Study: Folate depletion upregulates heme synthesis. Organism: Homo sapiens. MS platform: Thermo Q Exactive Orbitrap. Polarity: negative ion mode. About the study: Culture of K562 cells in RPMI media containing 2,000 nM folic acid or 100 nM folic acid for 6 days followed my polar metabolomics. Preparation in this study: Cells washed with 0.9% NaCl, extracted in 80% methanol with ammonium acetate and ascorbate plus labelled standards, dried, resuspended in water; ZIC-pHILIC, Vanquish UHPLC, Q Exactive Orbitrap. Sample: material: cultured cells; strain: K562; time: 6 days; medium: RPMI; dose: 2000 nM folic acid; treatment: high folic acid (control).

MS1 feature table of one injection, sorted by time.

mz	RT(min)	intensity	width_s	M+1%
316.067	9.20	3.2e5	11	16
402.165	9.20	2.7e5	10	15
145.015	9.20	2.5e5	9	-
299.025	9.20	2.3e5	9	-
259.057	9.20	1.6e5	9	-
199.170	9.20	1.5e5	249	-
344.062	9.20	1.4e5	27	20
374.054	9.20	1.3e5	11	36
145.108	9.20	1.3e5	15	-
183.018	9.20	1.3e5	13	-
475.147	9.20	1.1e5	6	-
200.020	9.20	1.0e5	19	-
305.071	9.20	1.0e5	12	-
247.093	9.20	9.4e4	7	-
84.045	9.20	8.4e4	11	-
282.025	9.21	3.9e5	11	-
382.063	9.21	2.1e5	9	-
146.059	9.23	7.9e5	13	-
109.041	9.23	7.1e5	13	-
125.036	9.23	4.3e5	13	-
201.019	9.23	3.9e5	13	-
121.041	9.23	2.9e5	15	-
101.072	9.23	2.8e5	13	-
129.039	9.23	2.8e5	13	-
313.100	9.23	1.2e5	8	-
312.036	9.23	1.0e5	14	-
188.020	9.23	1.0e5	24	-
329.078	9.23	1.0e5	11	-
168.082	9.23	9.7e4	47	-
390.048	9.25	1.2e5	7	-
354.056	9.27	6.6e5	9	10
849.119	9.27	6.3e5	11	28
145.057	9.27	5.6e5	11	-
871.100	9.27	2.8e5	9	-
214.049	9.27	1.7e5	13	-
168.015	9.27	1.3e5	13	-
96.977	9.27	1.3e5	60	-
727.068	9.27	1.2e5	9	-
113.986	9.27	8.7e4	9	-
145.050	9.27	7.9e4	39	-
